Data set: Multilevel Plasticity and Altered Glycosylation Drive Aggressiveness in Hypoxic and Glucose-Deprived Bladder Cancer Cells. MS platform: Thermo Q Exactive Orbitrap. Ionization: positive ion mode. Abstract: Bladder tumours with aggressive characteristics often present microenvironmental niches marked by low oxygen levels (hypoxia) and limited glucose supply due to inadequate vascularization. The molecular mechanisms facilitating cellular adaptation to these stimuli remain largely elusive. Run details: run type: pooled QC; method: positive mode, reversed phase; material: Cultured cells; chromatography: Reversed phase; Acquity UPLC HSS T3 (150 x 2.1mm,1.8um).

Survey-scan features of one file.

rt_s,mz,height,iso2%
572,193.159,4.8e4,-
574,614.481,8.7e4,-
574,807.569,5.7e4,-
574,81.018,5.1e4,-
575,336.326,1.8e5,-
575,556.441,1.4e5,-
575,149.096,1.3e5,-
575,470.472,1.3e5,-
576,228.232,2.4e5,-
576,570.457,1.2e5,-
578,512.416,1.7e5,-
578,754.534,6.4e4,-
579,466.441,2.8e5,-
579,468.389,2.3e5,-
579,526.432,1.4e5,-
579,137.021,1.0e5,-
579,444.456,9.8e4,-
580,424.363,2.4e5,-
580,199.169,1.9e5,-
580,111.117,1.7e5,-
580,394.353,1.4e5,-
580,287.221,7.3e4,-
580,377.326,5.3e4,-
580,551.468,4.8e4,-
582,319.284,2.4e5,-
582,292.284,2.1e5,-
582,297.240,1.3e5,-
582,780.551,1.2e5,-
582,363.310,1.0e5,-
582,535.507,9.4e4,-
582,333.300,6.9e4,-
583,482.405,2.0e5,-
583,438.379,1.8e5,-
583,497.491,1.2e5,-
583,521.491,1.1e5,-
583,179.107,5.4e4,-
585,350.326,1.3e5,-
585,511.506,8.3e4,-
585,289.273,6.4e4,-
585,126.091,6.3e4,-
585,161.107,6.2e4,-
585,149.029,4.7e4,-
585,148.112,4.6e4,-
586,507.476,8.9e4,-
586,164.107,4.4e4,-
587,331.002,4.9e4,-
589,498.503,1.6e5,-
589,524.519,1.0e5,-
589,352.306,5.1e4,-
589,110.060,4.5e4,-
590,506.472,2.2e5,-
590,806.566,1.0e5,-
590,523.507,9.4e4,-
590,530.471,9.1e4,-
590,793.590,5.7e4,-
590,486.409,4.9e4,-
591,363.172,2.5e5,-
591,407.279,1.8e5,-
591,493.459,9.1e4,-
591,285.242,6.0e4,-
593,482.472,2.5e5,-
593,538.536,6.0e4,-
593,512.520,5.8e4,-
594,701.557,2.8e5,-
594,454.440,2.7e5,-
594,508.376,2.5e5,-
594,522.503,2.3e5,-
594,456.456,1.9e5,-
594,532.487,1.6e5,-
594,509.491,1.1e5,-
594,184.073,9.1e4,-
594,550.628,8.0e4,-
594,544.487,7.1e4,-
594,781.554,6.4e4,-
594,562.535,5.2e4,-
594,147.044,5.0e4,-
595,761.586,2.8e5,-
595,452.425,2.8e5,-
595,494.472,2.7e5,-
595,496.487,2.7e5,-
595,510.503,2.2e5,-
595,476.425,1.7e5,-
595,490.440,1.6e5,-
595,834.597,1.5e5,-
595,430.441,1.4e5,-
595,536.519,1.2e5,-
595,720.551,8.4e4,-
595,560.520,7.6e4,-
595,795.606,6.9e4,-
595,510.392,6.3e4,-
595,788.605,6.0e4,-
595,81.394,5.9e4,-
595,558.503,5.4e4,-
595,417.428,5.3e4,-
595,121.966,4.8e4,-
595,724.524,4.5e4,-
597,504.456,1.5e5,-
597,585.448,5.5e4,-
597,525.522,4.9e4,-
598,445.120,2.1e5,-
